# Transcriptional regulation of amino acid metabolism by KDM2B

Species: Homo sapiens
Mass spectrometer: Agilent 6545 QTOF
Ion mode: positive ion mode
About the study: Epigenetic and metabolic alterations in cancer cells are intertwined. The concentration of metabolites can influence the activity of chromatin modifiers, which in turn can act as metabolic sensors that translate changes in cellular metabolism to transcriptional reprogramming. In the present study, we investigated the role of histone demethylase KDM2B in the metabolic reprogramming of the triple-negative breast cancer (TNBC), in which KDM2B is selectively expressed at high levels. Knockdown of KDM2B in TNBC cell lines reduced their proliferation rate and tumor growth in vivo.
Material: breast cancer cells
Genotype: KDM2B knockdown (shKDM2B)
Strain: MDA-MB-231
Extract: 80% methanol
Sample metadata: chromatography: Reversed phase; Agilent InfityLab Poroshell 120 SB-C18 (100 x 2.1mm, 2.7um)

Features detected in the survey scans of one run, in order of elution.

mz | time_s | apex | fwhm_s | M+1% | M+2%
217.1427 | 703 | 4.9e5 | 5 | - | -
380.2953 | 704 | 2.1e5 | 7 | 46 | -
162.9888 | 704 | 1.5e5 | 6 | - | -
359.3080 | 704 | 7.0e5 | 4 | 47 | -
372.2979 | 704 | 3.0e5 | 7 | 45 | -
177.0906 | 704 | 2.8e5 | 5 | - | -
232.1898 | 704 | 2.3e5 | 6 | - | -
408.2578 | 704 | 1.8e5 | 8 | 22 | -
197.1641 | 705 | 5.2e5 | 6 | 15 | -
211.0961 | 706 | 3.6e5 | 6 | - | -
599.5484 | 707 | 3.3e5 | 5 | 41 | -
691.3788 | 707 | 1.8e5 | 4 | 115 | -
244.5345 | 707 | 1.7e5 | 4 | 37 | -
276.1797 | 707 | 1.4e5 | 11 | - | -
358.3005 | 707 | 6.7e5 | 6 | 45 | -
163.1326 | 708 | 1.9e5 | 8 | - | -
234.1697 | 708 | 1.8e5 | 4 | - | -
185.1529 | 708 | 1.7e5 | 10 | - | -
223.1325 | 708 | 1.4e5 | 11 | - | -
375.2432 | 709 | 5.0e5 | 4 | 40 | -
144.1381 | 709 | 4.2e5 | 5 | - | -
237.1115 | 709 | 1.4e5 | 4 | - | -
143.1063 | 709 | 2.7e5 | 6 | - | -
97.1015 | 709 | 2.5e5 | 31 | - | -
294.2265 | 709 | 2.5e5 | 4 | - | -
749.4771 | 709 | 2.4e5 | 5 | 43 | -
249.1692 | 709 | 1.9e5 | 4 | - | -
217.0653 | 709 | 1.7e5 | 4 | - | -
266.1952 | 710 | 3.7e5 | 4 | - | -
157.1332 | 711 | 2.6e5 | 43 | - | -
352.2824 | 712 | 2.6e5 | 4 | 39 | -
695.4313 | 712 | 2.0e5 | 5 | 39 | -
244.1903 | 713 | 9.5e5 | 5 | 17 | -
226.1798 | 713 | 2.1e5 | 5 | - | -
317.2430 | 713 | 1.8e5 | 4 | - | -
184.1694 | 714 | 3.6e5 | 4 | - | -
229.1429 | 714 | 2.9e5 | 7 | - | -
252.1566 | 714 | 2.5e5 | 4 | - | -
422.2377 | 714 | 1.6e5 | 10 | - | -
259.1896 | 714 | 1.5e5 | 6 | - | -
